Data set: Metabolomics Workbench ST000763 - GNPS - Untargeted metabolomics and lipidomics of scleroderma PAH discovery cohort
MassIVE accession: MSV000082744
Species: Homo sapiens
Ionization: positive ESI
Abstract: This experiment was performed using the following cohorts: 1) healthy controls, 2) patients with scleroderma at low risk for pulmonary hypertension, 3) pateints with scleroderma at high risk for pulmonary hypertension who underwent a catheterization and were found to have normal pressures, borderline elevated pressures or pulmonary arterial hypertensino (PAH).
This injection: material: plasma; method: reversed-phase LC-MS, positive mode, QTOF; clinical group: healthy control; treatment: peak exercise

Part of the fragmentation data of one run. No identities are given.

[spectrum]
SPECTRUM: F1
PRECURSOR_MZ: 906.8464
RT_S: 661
(549.485, 6%)  (577.516, 29%)  (605.545, 99%)  (606.554, 2%)  (607.561, 70%)
(633.578, 31%)  (635.593, 3%)  (661.609, 4%)  (889.816, 3%)  (906.841, 100%)

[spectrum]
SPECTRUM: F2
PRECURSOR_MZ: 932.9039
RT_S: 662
(245.225, 2%)  (263.236, 10%)  (265.251, 2%)  (397.366, 2%)  (547.468, 5%)
(575.499, 87%)  (577.514, 3%)  (603.529, 93%)  (605.546, 13%)  (631.561, 71%)
(633.576, 96%)  (635.592, 100%)  (659.592, 92%)  (661.610, 9%)  (687.625, 4%)
(897.823, 2%)  (915.833, 12%)  (929.876, 6%)

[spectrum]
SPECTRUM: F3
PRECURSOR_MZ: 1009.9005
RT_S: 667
(293.234, 1%)  (311.231, 1%)  (599.496, 1%)  (623.502, 1%)  (624.496, 2%)
(651.528, 1%)  (652.538, 2%)  (659.604, 1%)  (661.609, 2%)  (662.610, 2%)
(663.623, 5%)  (664.628, 11%)  (687.630, 1%)  (688.620, 3%)  (689.635, 2%)
(690.636, 3%)  (708.592, 2%)  (709.595, 1%)  (710.609, 1%)  (712.639, 1%)
(735.630, 1%)  (736.618, 1%)  (910.811, 1%)  (927.822, 2%)  (951.828, 12%)
(992.840, 1%)  (992.872, 3%)  (1009.891, 100%)

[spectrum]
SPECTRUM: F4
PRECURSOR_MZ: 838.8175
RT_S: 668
(184.072, 2%)  (495.438, 3%)  (537.517, 23%)  (551.503, 6%)  (565.551, 100%)
(579.532, 7%)  (593.586, 6%)  (621.622, 6%)  (761.492, 3%)  (773.535, 4%)
(778.604, 4%)  (791.549, 3%)  (821.793, 9%)  (821.836, 2%)  (838.814, 54%)

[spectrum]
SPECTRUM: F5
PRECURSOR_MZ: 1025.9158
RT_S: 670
(100.112, 2%)  (703.658, 3%)  (726.638, 3%)  (939.827, 3%)  (940.835, 100%)
(965.844, 4%)  (989.844, 2%)  (1008.889, 6%)  (1025.921, 84%)

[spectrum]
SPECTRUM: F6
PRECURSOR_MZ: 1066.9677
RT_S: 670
(100.113, 4%)  (327.233, 1%)  (357.279, 1%)  (608.569, 1%)  (639.479, 2%)
(640.493, 5%)  (667.506, 1%)  (668.511, 7%)  (669.550, 1%)  (695.561, 3%)
(696.548, 4%)  (696.566, 4%)  (697.544, 2%)  (697.574, 3%)  (698.556, 4%)
(698.581, 1%)  (723.588, 5%)  (724.578, 4%)  (724.603, 2%)  (810.763, 1%)
(939.828, 3%)  (962.835, 2%)  (965.803, 1%)  (965.854, 10%)  (989.651, 1%)
(1006.775, 2%)  (1006.795, 1%)  (1066.965, 100%)

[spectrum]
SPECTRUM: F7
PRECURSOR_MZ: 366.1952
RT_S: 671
(88.083, 3%)  (88.114, 41%)  (139.017, 3%)  (181.060, 5%)  (201.043, 11%)
(223.106, 11%)  (278.219, 6%)  (279.093, 100%)  (296.921, 3%)  (307.187, 2%)
(348.987, 2%)

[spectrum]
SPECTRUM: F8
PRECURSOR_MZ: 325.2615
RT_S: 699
(84.082, 9%)  (88.113, 98%)  (126.071, 8%)  (127.087, 8%)  (139.017, 5%)
(172.114, 5%)  (180.173, 4%)  (181.060, 5%)  (182.094, 7%)  (196.141, 15%)
(223.108, 16%)  (223.124, 5%)  (224.102, 4%)  (224.166, 7%)  (226.118, 5%)
(238.155, 17%)  (239.143, 5%)  (242.143, 5%)  (242.187, 8%)  (264.991, 28%)
(265.952, 5%)  (266.158, 7%)  (267.153, 8%)  (283.171, 12%)  (307.183, 10%)
(308.146, 6%)  (308.269, 7%)  (325.259, 100%)

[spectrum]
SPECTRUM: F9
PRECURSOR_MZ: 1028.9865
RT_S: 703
(100.113, 8%)  (575.498, 8%)  (577.514, 8%)  (601.516, 71%)  (603.532, 13%)
(629.548, 8%)  (701.639, 4%)  (715.650, 4%)  (727.655, 7%)  (729.673, 100%)
(731.687, 84%)  (755.684, 12%)  (757.699, 5%)  (969.878, 5%)  (970.880, 43%)
(1011.923, 18%)

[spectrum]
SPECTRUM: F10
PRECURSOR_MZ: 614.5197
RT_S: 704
(83.088, 1%)  (100.113, 23%)  (238.967, 1%)  (252.980, 2%)  (267.000, 1%)
(281.014, 8%)  (295.034, 2%)  (309.086, 1%)  (313.283, 1%)  (341.299, 1%)
(429.222, 1%)  (430.968, 1%)  (489.059, 1%)  (515.333, 1%)  (521.255, 1%)
(533.293, 1%)  (535.263, 1%)  (549.330, 4%)  (555.159, 1%)  (561.373, 1%)
(563.340, 7%)  (579.374, 8%)  (579.517, 1%)  (579.542, 2%)  (597.380, 5%)
(597.439, 1%)  (597.467, 2%)  (614.514, 100%)

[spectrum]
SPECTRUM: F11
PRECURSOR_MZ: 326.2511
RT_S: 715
(88.077, 5%)  (88.114, 100%)  (89.118, 7%)  (100.111, 8%)  (102.131, 4%)
(127.088, 4%)  (165.005, 3%)  (171.113, 5%)  (181.018, 7%)  (183.071, 3%)
(197.091, 4%)  (197.129, 6%)  (222.042, 4%)  (223.113, 4%)  (225.122, 3%)
(239.139, 9%)  (239.150, 7%)  (241.189, 4%)  (265.958, 4%)  (265.987, 3%)
(267.133, 6%)  (284.164, 9%)  (284.193, 3%)  (291.204, 5%)  (308.195, 3%)
(308.243, 3%)  (309.156, 9%)  (309.228, 21%)

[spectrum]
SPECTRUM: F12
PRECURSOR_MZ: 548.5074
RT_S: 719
(88.113, 3%)  (107.050, 17%)  (149.060, 39%)  (163.111, 5%)  (167.070, 18%)
(205.123, 3%)  (219.177, 2%)  (419.351, 84%)  (475.413, 100%)  (489.252, 4%)
(531.283, 2%)  (531.474, 14%)  (548.502, 99%)

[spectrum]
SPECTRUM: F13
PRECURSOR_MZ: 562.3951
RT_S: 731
(88.076, 2%)  (88.113, 23%)  (100.115, 2%)  (102.131, 1%)  (359.170, 1%)
(475.267, 1%)  (502.096, 5%)  (545.366, 2%)  (562.398, 100%)

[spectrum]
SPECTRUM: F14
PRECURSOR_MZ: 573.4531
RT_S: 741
(59.063, 100%)  (88.113, 6%)  (253.982, 7%)  (261.108, 10%)  (453.173, 7%)
(453.245, 7%)  (490.273, 2%)  (513.155, 5%)  (513.181, 10%)  (513.207, 5%)
(513.227, 2%)  (513.256, 10%)  (556.421, 8%)

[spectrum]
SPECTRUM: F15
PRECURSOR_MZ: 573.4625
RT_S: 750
(59.063, 23%)  (88.117, 1%)  (252.973, 1%)  (252.987, 1%)  (253.982, 2%)
(437.205, 1%)  (490.263, 1%)  (513.191, 6%)  (513.237, 1%)  (573.463, 100%)

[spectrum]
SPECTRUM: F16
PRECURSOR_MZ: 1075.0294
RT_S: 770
(661.611, 8%)  (689.642, 29%)  (717.671, 10%)  (773.735, 1%)  (775.751, 19%)
(997.790, 1%)  (1027.836, 1%)  (1075.033, 100%)

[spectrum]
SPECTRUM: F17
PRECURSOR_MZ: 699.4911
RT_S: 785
(429.238, 1%)  (579.534, 16%)  (601.514, 22%)  (639.166, 1%)  (699.487, 100%)

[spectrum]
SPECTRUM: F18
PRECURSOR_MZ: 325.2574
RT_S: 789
(84.082, 7%)  (85.043, 3%)  (88.114, 100%)  (100.113, 4%)  (127.087, 6%)
(139.015, 4%)  (154.100, 3%)  (181.062, 5%)  (196.107, 3%)  (196.144, 5%)
(198.130, 2%)  (208.168, 5%)  (221.009, 3%)  (223.107, 18%)  (224.107, 7%)
(224.138, 3%)  (224.173, 3%)  (238.157, 20%)  (239.138, 4%)  (242.115, 2%)
(242.151, 4%)  (242.186, 13%)  (264.992, 12%)  (265.127, 3%)  (266.128, 2%)
(266.184, 4%)  (283.173, 13%)  (325.261, 78%)

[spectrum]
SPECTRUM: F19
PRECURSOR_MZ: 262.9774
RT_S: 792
(82.998, 3%)  (98.976, 2%)  (101.010, 6%)  (101.950, 8%)  (104.993, 39%)
(105.031, 1%)  (132.138, 10%)  (142.974, 4%)  (143.022, 5%)  (143.054, 10%)
(160.986, 1%)  (162.006, 6%)  (180.075, 1%)  (180.976, 6%)  (202.964, 1%)
(203.029, 4%)  (203.077, 5%)  (203.111, 7%)  (204.863, 1%)  (204.978, 1%)
(220.974, 2%)  (222.044, 1%)  (244.933, 2%)  (262.980, 100%)

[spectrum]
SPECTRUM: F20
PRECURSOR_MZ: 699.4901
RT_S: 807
(120.968, 1%)  (429.235, 1%)  (579.534, 16%)  (601.515, 21%)  (639.161, 1%)
(699.487, 100%)

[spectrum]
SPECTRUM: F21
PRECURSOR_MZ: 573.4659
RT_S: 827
(59.063, 24%)  (88.116, 1%)  (100.109, 1%)  (183.080, 1%)  (183.161, 4%)
(236.144, 1%)  (252.994, 1%)  (253.984, 2%)  (261.118, 2%)  (389.187, 1%)
(415.259, 1%)  (453.168, 5%)  (453.235, 1%)  (455.214, 2%)  (486.266, 1%)
(486.277, 2%)  (490.228, 2%)  (490.261, 1%)  (512.142, 1%)  (513.179, 1%)
(513.221, 5%)  (522.311, 1%)  (538.382, 1%)  (555.265, 3%)  (556.297, 1%)
(573.461, 100%)

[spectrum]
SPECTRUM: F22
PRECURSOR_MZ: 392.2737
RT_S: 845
(57.073, 2%)  (71.087, 3%)  (113.133, 2%)  (149.023, 100%)  (150.026, 49%)
(167.034, 12%)  (168.036, 6%)  (271.940, 3%)  (279.159, 4%)  (280.163, 7%)
(296.916, 3%)  (314.927, 3%)  (331.953, 3%)

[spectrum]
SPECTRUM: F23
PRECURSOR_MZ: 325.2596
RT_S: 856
(84.082, 7%)  (88.114, 100%)  (100.113, 4%)  (102.128, 3%)  (127.087, 8%)
(139.014, 3%)  (155.079, 3%)  (181.062, 7%)  (196.144, 5%)  (208.168, 4%)
(210.161, 3%)  (223.109, 16%)  (224.110, 5%)  (224.141, 2%)  (238.156, 19%)
(241.116, 5%)  (242.187, 12%)  (264.957, 4%)  (264.990, 14%)  (265.165, 4%)
(266.111, 2%)  (266.147, 7%)  (266.188, 2%)  (283.156, 4%)  (283.178, 10%)
(307.202, 4%)  (308.260, 5%)  (325.262, 77%)

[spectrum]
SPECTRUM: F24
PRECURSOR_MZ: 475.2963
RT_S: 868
(88.116, 1%)  (100.114, 1%)  (103.134, 1%)  (128.953, 1%)  (149.062, 2%)
(251.049, 8%)  (256.966, 2%)  (295.196, 9%)  (305.041, 3%)  (307.108, 11%)
(355.215, 3%)  (363.170, 24%)  (387.044, 3%)  (392.179, 2%)  (392.203, 4%)
(392.228, 1%)  (393.300, 8%)  (414.941, 7%)  (414.956, 1%)  (414.977, 2%)
(415.002, 2%)  (415.031, 1%)  (415.127, 1%)  (415.267, 8%)  (415.300, 4%)
(419.234, 15%)  (430.996, 1%)  (475.292, 100%)

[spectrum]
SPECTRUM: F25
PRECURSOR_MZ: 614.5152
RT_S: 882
(83.087, 1%)  (100.113, 24%)  (252.983, 1%)  (267.000, 1%)  (281.014, 5%)
(295.030, 2%)  (309.043, 1%)  (313.282, 1%)  (549.328, 1%)  (551.305, 1%)
(561.373, 1%)  (563.341, 6%)  (579.372, 7%)  (579.530, 1%)  (597.384, 2%)
(597.455, 2%)  (614.515, 100%)

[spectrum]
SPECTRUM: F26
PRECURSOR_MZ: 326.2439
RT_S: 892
(59.052, 3%)  (84.081, 2%)  (88.077, 7%)  (88.114, 86%)  (89.116, 5%)
(100.114, 7%)  (102.132, 2%)  (127.086, 4%)  (165.005, 2%)  (171.116, 3%)
(181.014, 6%)  (199.148, 2%)  (205.973, 2%)  (224.113, 3%)  (224.142, 2%)
(225.123, 4%)  (227.179, 2%)  (239.148, 24%)  (242.191, 2%)  (265.954, 4%)
(265.992, 7%)  (266.148, 2%)  (267.144, 4%)  (284.160, 3%)  (291.153, 2%)
(309.160, 3%)  (309.229, 21%)  (326.246, 100%)

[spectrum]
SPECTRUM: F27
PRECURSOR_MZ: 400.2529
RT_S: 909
(74.099, 5%)  (88.077, 14%)  (88.113, 100%)  (100.112, 3%)  (271.155, 5%)
(339.971, 4%)  (383.223, 2%)  (383.275, 6%)  (400.250, 66%)

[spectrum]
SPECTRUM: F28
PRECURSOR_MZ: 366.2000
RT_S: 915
(88.077, 2%)  (88.113, 46%)  (100.113, 2%)  (201.046, 12%)  (223.107, 6%)
(279.093, 100%)  (282.182, 3%)  (283.138, 2%)  (324.193, 2%)  (366.198, 38%)

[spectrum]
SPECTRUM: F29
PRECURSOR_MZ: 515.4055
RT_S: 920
(55.021, 2%)  (88.112, 8%)  (89.007, 3%)  (100.114, 4%)  (102.128, 1%)
(115.023, 3%)  (125.108, 2%)  (143.016, 26%)  (161.025, 3%)  (161.034, 1%)
(263.056, 1%)  (272.968, 2%)  (329.213, 32%)  (413.279, 2%)  (414.267, 4%)
(427.061, 2%)  (437.207, 20%)  (455.223, 45%)  (515.411, 100%)

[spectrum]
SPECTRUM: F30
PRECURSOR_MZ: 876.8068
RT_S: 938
(575.504, 4%)  (576.499, 2%)  (577.517, 49%)  (578.518, 1%)  (579.534, 4%)
(602.521, 2%)  (603.533, 33%)  (876.797, 100%)

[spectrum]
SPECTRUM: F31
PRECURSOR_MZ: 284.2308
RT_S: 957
(84.083, 4%)  (88.077, 5%)  (88.113, 100%)  (100.114, 7%)  (102.128, 4%)
(114.961, 7%)  (127.087, 6%)  (141.068, 3%)  (155.082, 4%)  (164.004, 7%)
(165.005, 7%)  (179.996, 7%)  (183.114, 3%)  (197.132, 12%)  (199.180, 12%)
(201.159, 4%)  (224.023, 5%)  (225.123, 11%)  (239.148, 14%)  (242.146, 4%)
(242.157, 7%)  (249.184, 5%)  (266.186, 6%)  (267.120, 4%)  (267.147, 10%)
(267.179, 4%)  (267.232, 4%)  (284.231, 63%)

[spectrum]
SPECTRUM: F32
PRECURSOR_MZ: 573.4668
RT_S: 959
(59.063, 22%)  (453.182, 1%)  (455.226, 1%)  (513.176, 3%)  (538.315, 1%)
(573.464, 100%)

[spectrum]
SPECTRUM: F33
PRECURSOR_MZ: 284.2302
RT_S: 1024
(84.082, 5%)  (88.077, 5%)  (88.113, 100%)  (100.113, 6%)  (114.962, 6%)
(127.089, 6%)  (155.083, 4%)  (164.003, 4%)  (165.006, 5%)  (179.994, 9%)
(183.076, 6%)  (183.111, 4%)  (197.128, 8%)  (198.105, 4%)  (199.181, 13%)
(200.140, 4%)  (224.029, 6%)  (224.104, 4%)  (224.135, 5%)  (225.123, 11%)
(239.147, 14%)  (242.147, 8%)  (249.186, 5%)  (266.185, 4%)  (267.137, 8%)
(267.161, 4%)  (267.193, 5%)  (284.232, 64%)

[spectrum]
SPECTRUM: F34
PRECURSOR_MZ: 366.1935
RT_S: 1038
(88.113, 43%)  (181.059, 2%)  (201.045, 11%)  (223.109, 4%)  (279.093, 100%)
(282.178, 5%)  (324.190, 4%)  (331.252, 3%)  (349.251, 2%)

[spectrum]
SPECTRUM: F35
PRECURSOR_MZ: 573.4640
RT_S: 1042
(59.063, 22%)  (88.112, 1%)  (261.120, 1%)  (356.286, 1%)  (453.189, 2%)
(455.231, 1%)  (513.103, 1%)  (513.176, 4%)  (513.268, 1%)  (573.465, 100%)

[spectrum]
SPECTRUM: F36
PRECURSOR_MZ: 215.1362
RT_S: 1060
(54.940, 2%)  (69.963, 10%)  (71.942, 5%)  (85.040, 2%)  (88.112, 3%)
(89.035, 7%)  (113.951, 100%)  (127.087, 4%)  (128.090, 4%)  (131.081, 16%)
(131.961, 14%)  (141.956, 2%)  (154.977, 96%)  (155.081, 3%)  (156.000, 4%)
(156.083, 4%)  (173.093, 7%)  (173.129, 34%)  (174.007, 16%)  (198.130, 7%)
(215.138, 49%)

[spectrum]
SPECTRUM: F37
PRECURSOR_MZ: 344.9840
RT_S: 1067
(98.984, 12%)  (104.993, 23%)  (128.956, 5%)  (153.071, 4%)  (174.993, 6%)
(175.987, 4%)  (180.976, 4%)  (181.015, 61%)  (182.905, 4%)  (196.959, 6%)
(216.031, 6%)  (222.906, 6%)  (225.007, 8%)  (240.937, 5%)  (240.969, 7%)
(241.069, 14%)  (251.007, 10%)  (252.005, 13%)  (262.983, 91%)  (263.016, 16%)
(284.902, 4%)  (284.937, 9%)  (326.834, 4%)  (327.066, 4%)  (328.012, 17%)
(328.083, 99%)  (328.195, 4%)  (344.985, 100%)

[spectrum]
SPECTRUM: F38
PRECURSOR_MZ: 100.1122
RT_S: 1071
(53.042, 4%)  (55.058, 100%)  (83.088, 69%)  (100.114, 54%)

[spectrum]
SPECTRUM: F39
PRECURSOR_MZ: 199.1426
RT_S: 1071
(54.991, 1%)  (60.087, 1%)  (74.028, 3%)  (84.085, 6%)  (87.058, 6%)
(88.113, 3%)  (98.025, 5%)  (98.973, 29%)  (100.114, 2%)  (115.063, 9%)
(116.948, 14%)  (126.968, 6%)  (129.101, 15%)  (138.968, 6%)  (157.059, 6%)
(157.094, 42%)  (157.977, 20%)  (158.011, 14%)  (199.144, 100%)

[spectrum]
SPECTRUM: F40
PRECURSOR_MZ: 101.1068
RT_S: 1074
(54.046, 4%)  (55.058, 49%)  (56.061, 82%)  (59.063, 45%)  (60.048, 4%)
(83.086, 8%)  (84.090, 100%)

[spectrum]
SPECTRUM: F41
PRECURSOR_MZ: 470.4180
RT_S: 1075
(83.088, 9%)  (88.073, 3%)  (88.113, 18%)  (100.113, 64%)  (101.112, 3%)
(102.126, 3%)  (240.133, 2%)  (300.828, 2%)  (309.193, 4%)  (369.361, 5%)
(371.206, 3%)  (371.237, 6%)  (383.232, 4%)  (383.330, 28%)  (387.205, 2%)
(407.964, 2%)  (409.906, 3%)  (410.046, 7%)  (410.184, 3%)  (411.185, 5%)
(412.266, 2%)  (435.253, 3%)  (435.312, 5%)  (435.416, 2%)  (435.450, 4%)
(453.305, 2%)  (453.352, 5%)  (470.419, 100%)

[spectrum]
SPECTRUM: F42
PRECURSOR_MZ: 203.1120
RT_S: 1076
(70.072, 2%)  (82.999, 100%)  (98.101, 5%)  (100.113, 3%)  (101.008, 58%)
(101.949, 10%)  (102.091, 8%)  (102.135, 8%)  (111.001, 3%)  (125.014, 5%)
(128.952, 6%)  (142.979, 2%)  (143.021, 34%)  (143.056, 65%)  (161.093, 4%)
(161.967, 2%)  (162.030, 15%)  (173.102, 4%)  (173.119, 2%)  (185.039, 5%)
(185.091, 5%)  (185.128, 4%)  (186.078, 4%)  (186.117, 7%)

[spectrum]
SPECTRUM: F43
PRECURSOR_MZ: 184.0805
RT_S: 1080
(58.071, 3%)  (59.063, 3%)  (82.999, 100%)  (84.083, 13%)  (99.053, 3%)
(100.115, 4%)  (101.009, 42%)  (101.109, 14%)  (101.951, 4%)  (111.006, 2%)
(124.024, 52%)  (127.078, 2%)  (142.101, 4%)  (142.935, 7%)  (143.023, 10%)
(143.055, 38%)  (184.079, 21%)

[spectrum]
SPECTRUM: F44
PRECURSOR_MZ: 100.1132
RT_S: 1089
(53.042, 4%)  (55.058, 100%)  (83.088, 74%)  (100.114, 60%)

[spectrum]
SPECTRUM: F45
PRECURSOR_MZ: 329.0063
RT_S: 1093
(80.973, 4%)  (80.983, 2%)  (98.984, 86%)  (100.113, 6%)  (157.097, 3%)
(162.929, 5%)  (165.024, 2%)  (174.993, 46%)  (176.989, 19%)  (230.043, 3%)
(251.002, 27%)  (252.995, 36%)  (269.012, 4%)  (270.145, 4%)  (294.220, 3%)
(329.007, 100%)

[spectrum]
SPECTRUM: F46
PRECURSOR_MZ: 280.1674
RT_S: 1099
(84.083, 8%)  (98.976, 100%)  (99.009, 7%)  (99.979, 30%)  (113.061, 6%)
(127.086, 6%)  (149.024, 27%)  (150.026, 29%)  (158.996, 59%)  (159.033, 44%)
(160.000, 47%)  (160.036, 40%)  (179.079, 7%)  (196.110, 16%)  (197.094, 7%)
(197.137, 11%)  (201.047, 24%)  (202.050, 55%)  (219.054, 7%)  (220.022, 13%)
(220.057, 22%)  (220.095, 10%)  (238.121, 9%)  (238.152, 14%)  (238.163, 6%)
(238.186, 14%)  (252.171, 8%)  (280.165, 51%)

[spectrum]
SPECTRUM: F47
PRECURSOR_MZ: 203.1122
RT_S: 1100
(59.063, 3%)  (83.000, 100%)  (100.111, 4%)  (101.008, 71%)  (101.947, 9%)
(101.977, 3%)  (102.963, 7%)  (102.977, 9%)  (125.031, 5%)  (128.951, 10%)
(142.039, 4%)  (142.976, 6%)  (143.011, 2%)  (143.020, 14%)  (143.034, 14%)
(143.055, 79%)  (161.069, 8%)  (161.965, 5%)  (162.031, 7%)  (168.112, 3%)
(173.102, 6%)  (203.109, 46%)

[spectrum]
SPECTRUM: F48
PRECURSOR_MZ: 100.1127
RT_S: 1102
(53.042, 5%)  (55.058, 100%)  (83.088, 74%)  (100.114, 60%)

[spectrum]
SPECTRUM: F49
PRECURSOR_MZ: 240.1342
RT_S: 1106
(84.084, 4%)  (85.042, 24%)  (89.061, 2%)  (98.977, 4%)  (102.092, 2%)
(127.086, 51%)  (138.967, 2%)  (149.021, 1%)  (154.086, 2%)  (155.091, 2%)
(155.120, 3%)  (156.082, 2%)  (157.101, 2%)  (158.013, 4%)  (177.052, 2%)
(179.994, 1%)  (180.079, 2%)  (180.978, 14%)  (181.067, 1%)  (181.100, 4%)
(195.123, 4%)  (197.100, 1%)  (198.088, 9%)  (198.122, 5%)  (198.144, 2%)
(223.110, 4%)  (223.151, 2%)  (240.135, 100%)

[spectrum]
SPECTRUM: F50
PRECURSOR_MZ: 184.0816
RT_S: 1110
(58.067, 3%)  (59.063, 7%)  (82.999, 100%)  (83.024, 2%)  (84.012, 3%)
(84.084, 17%)  (85.031, 3%)  (100.111, 3%)  (101.009, 50%)  (101.109, 19%)
(101.950, 9%)  (111.000, 3%)  (114.088, 3%)  (124.025, 64%)  (125.106, 3%)
(142.097, 6%)  (143.022, 8%)  (143.056, 47%)  (184.080, 30%)

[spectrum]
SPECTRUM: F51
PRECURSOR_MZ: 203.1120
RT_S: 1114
(82.999, 100%)  (84.005, 3%)  (98.098, 3%)  (101.009, 72%)  (101.950, 10%)
(101.973, 7%)  (102.093, 6%)  (102.968, 7%)  (119.018, 4%)  (125.026, 4%)
(128.062, 3%)  (128.953, 6%)  (142.976, 7%)  (143.019, 30%)  (143.056, 83%)
(144.036, 4%)  (144.058, 5%)  (158.107, 4%)  (161.028, 4%)  (161.067, 9%)
(161.096, 6%)  (161.969, 8%)  (162.005, 6%)  (162.034, 5%)  (173.105, 7%)
(185.095, 3%)  (188.132, 4%)  (203.114, 35%)
